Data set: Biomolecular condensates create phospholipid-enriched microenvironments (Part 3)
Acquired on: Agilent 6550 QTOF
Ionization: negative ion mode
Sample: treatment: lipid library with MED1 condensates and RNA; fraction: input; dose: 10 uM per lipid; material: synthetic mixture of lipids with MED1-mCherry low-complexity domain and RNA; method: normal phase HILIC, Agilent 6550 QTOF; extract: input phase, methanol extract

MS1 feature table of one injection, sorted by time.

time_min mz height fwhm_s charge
0.30 1026.920 6.9e3 6 -
0.36 1038.924 4.3e3 17 -
0.43 98.955 5.7e3 14 -
0.43 994.935 5.2e3 14 -
0.49 988.927 3.9e3 5 -
0.61 402.056 3.5e4 4 -
0.61 341.042 3.5e4 5 -
0.61 1003.068 3.5e4 8 -
0.61 388.031 3.4e4 4 -
0.61 358.019 3.3e4 4 -
0.61 374.013 3.0e4 6 -
0.61 331.998 3.0e4 5 -
0.63 193.087 3.2e4 14 -
0.63 101.060 3.2e4 13 -
0.63 242.989 3.1e4 13 -
0.63 182.991 3.0e4 9 -
0.63 286.999 2.9e4 9 -
0.63 348.012 2.4e4 4 -
0.64 228.940 3.2e4 5 -
0.64 966.122 2.7e4 6 -
0.66 129.092 3.2e4 7 -
0.66 244.989 3.1e4 13 -
0.66 326.992 2.9e4 10 -
0.66 276.997 2.8e4 14 -
0.66 236.140 2.8e4 10 -
0.68 207.139 3.2e4 12 -
0.68 173.000 3.1e4 13 -
0.68 192.991 3.0e4 14 -
0.68 170.992 2.9e4 13 -
0.69 277.180 3.6e4 13 -
0.69 202.944 3.4e4 13 -
0.69 154.948 3.2e4 14 -
0.69 251.129 3.0e4 12 -
0.69 115.076 2.5e4 8 -
0.69 293.891 2.4e4 5 -
0.71 353.002 2.4e4 8 -
0.73 220.990 3.2e4 14 -
0.73 159.066 2.9e4 12 -
0.73 180.990 2.5e4 9 -
0.74 130.993 3.7e4 15 -
0.74 123.545 3.3e4 14 -
0.74 171.067 3.1e4 13 -
0.74 951.160 3.0e4 14 -
0.74 950.156 2.8e4 8 -
0.76 639.091 3.7e4 15 -
0.76 143.082 3.3e4 13 -
0.76 142.996 2.7e4 13 -
0.79 473.032 3.8e4 14 -
0.89 677.118 3.4e4 12 -
0.91 260.965 3.4e4 15 -
0.91 601.260 3.4e4 15 -
0.91 690.001 3.1e4 18 -
0.91 571.253 2.7e4 4 -
0.94 95.952 2.9e4 15 -
0.99 468.972 2.6e4 11 -
1.01 412.967 2.7e4 13 -
1.02 157.901 3.1e4 11 -
1.04 362.971 2.2e4 10 -
1.06 591.338 2.0e4 10 -
1.07 679.405 2.5e4 11 -
1.07 1035.994 2.5e4 36 -
1.07 223.027 2.4e4 14 -
1.12 314.170 3.3e4 24 -
1.12 465.931 2.5e4 8 -
1.12 551.971 2.3e4 8 -
1.12 667.391 1.4e4 9 -
1.14 245.986 3.0e4 23 -
1.14 337.186 2.8e4 10 -
1.14 283.135 2.2e4 14 -
1.14 223.064 2.1e4 13 -
1.14 347.005 1.7e4 11 -
1.14 307.157 1.5e4 14 -
1.14 687.371 1.5e4 10 -
1.14 646.326 1.4e4 9 -
1.14 674.359 1.4e4 9 -
1.14 281.143 1.2e4 7 -
1.16 209.012 3.2e4 17 -
1.16 195.032 1.4e4 18 -
1.16 615.262 1.4e4 10 -
1.16 206.013 1.3e4 12 -
1.16 355.191 1.1e4 11 -
1.17 659.340 3.5e4 16 -
1.17 565.988 2.6e4 4 -
1.17 379.215 2.6e4 6 -
1.17 327.032 1.9e4 11 -
1.17 216.968 1.8e4 11 -
1.17 951.431 1.7e4 11 -
1.17 225.080 1.3e4 9 -
1.17 439.124 9.6e3 7 -
1.17 592.243 8.3e3 6 -
1.19 418.074 3.1e4 14 -
1.19 152.987 2.8e4 14 -
1.19 499.146 2.6e4 12 1
1.19 485.144 2.5e4 6 -
1.19 351.185 2.3e4 5 -
1.19 190.015 1.7e4 11 -
1.19 445.065 1.4e4 6 -
1.19 239.095 1.4e4 10 -
1.19 508.050 1.0e4 4 -
1.19 471.118 8.8e3 5 -
1.19 389.075 7.5e3 4 -
1.19 579.198 7.3e3 4 -
1.21 253.000 2.3e4 16 -
1.21 237.080 1.5e4 9 -
1.21 343.006 1.3e4 18 -
1.21 317.024 1.3e4 8 -
1.21 970.241 9.5e3 6 -
1.21 222.991 9.3e3 7 -
1.21 423.153 8.6e3 5 -
1.21 587.229 8.3e3 4 -
1.21 330.031 8.1e3 6 -
1.21 398.146 7.3e3 5 -
1.22 375.975 3.7e4 8 -
1.22 645.321 3.3e4 15 -
1.22 673.355 2.9e4 15 -
1.22 236.142 2.0e4 9 -
1.22 340.044 1.0e4 6 -
1.22 268.017 9.8e3 6 -
1.22 197.011 9.8e3 5 -
1.22 473.165 8.6e3 5 -
1.22 616.050 8.3e3 5 -
1.22 227.022 7.5e3 4 -
1.24 625.239 3.8e4 12 1
1.24 267.091 3.5e4 4 -
1.24 424.177 3.5e4 14 1
1.24 639.255 3.1e4 12 1
1.24 253.075 2.7e4 7 -
1.24 329.033 2.5e4 12 -
1.24 392.023 2.4e4 35 -
1.24 295.136 2.2e4 15 -
1.24 235.954 2.0e4 32 -
1.24 445.132 1.6e4 8 -
1.24 611.224 1.6e4 9 -
1.24 199.007 1.2e4 6 -
1.24 797.513 1.2e4 4 -
1.24 412.116 1.2e4 8 -
1.24 718.415 1.2e4 9 -
1.24 459.148 1.1e4 7 -
1.24 371.182 8.9e3 7 -
1.24 397.077 8.4e3 6 -
1.24 415.020 7.0e3 4 -
1.26 382.130 3.1e4 12 -
1.26 272.010 1.7e4 29 -
1.26 428.976 1.7e4 9 -
1.26 425.042 1.6e4 6 -
1.26 257.995 1.3e4 5 -
1.26 426.133 1.1e4 7 -
1.26 585.209 8.3e3 4 -
1.26 659.051 8.1e3 5 -
1.27 398.035 9.5e3 6 -
1.27 335.043 8.5e3 5 -
1.29 984.149 3.5e4 5 -
1.29 664.307 3.3e4 5 -
1.29 115.921 3.3e4 6 -
1.29 998.162 2.8e4 5 -
1.29 962.326 2.7e4 7 1
1.29 737.328 2.7e4 7 -
1.29 656.115 2.7e4 5 -
1.29 724.038 2.5e4 7 -
1.29 738.050 2.4e4 7 1
1.29 726.031 2.4e4 7 -
1.29 1223.559 2.3e4 5 1
1.29 722.041 2.3e4 7 -
1.29 159.919 2.2e4 6 -
1.29 752.063 2.2e4 6 -
1.29 668.133 2.2e4 5 -
1.29 670.131 2.2e4 4 -
1.29 736.053 2.1e4 6 -
1.29 718.103 2.1e4 4 -
1.29 606.145 2.0e4 6 -
1.29 1012.180 2.0e4 4 -
1.29 1026.196 2.0e4 4 -
1.29 716.109 1.9e4 5 -
1.29 180.842 1.9e4 7 -
1.29 750.066 1.6e4 4 -
1.29 754.058 1.6e4 6 -
1.29 765.367 1.5e4 10 -
1.29 163.914 1.4e4 4 -
1.29 786.034 1.3e4 5 -
1.29 162.939 1.3e4 8 -
1.29 788.032 1.3e4 4 -
1.29 800.045 1.2e4 5 -
1.29 798.046 9.9e3 4 -
1.31 653.238 3.7e4 7 -
1.31 676.059 3.6e4 6 -
1.31 674.061 3.6e4 5 -
1.31 662.045 3.5e4 7 -
1.31 626.084 3.5e4 4 -
1.31 628.079 3.5e4 6 -
1.31 660.047 3.5e4 7 -
1.31 970.133 3.4e4 5 -
1.31 640.102 3.4e4 8 -
1.31 648.031 3.4e4 7 -
1.31 612.067 3.4e4 7 -
1.31 608.245 3.3e4 6 -
1.31 614.065 3.2e4 6 -
1.31 690.073 3.2e4 6 -
1.31 642.096 3.1e4 6 -
1.31 646.034 3.0e4 8 1
1.31 688.074 2.9e4 5 -
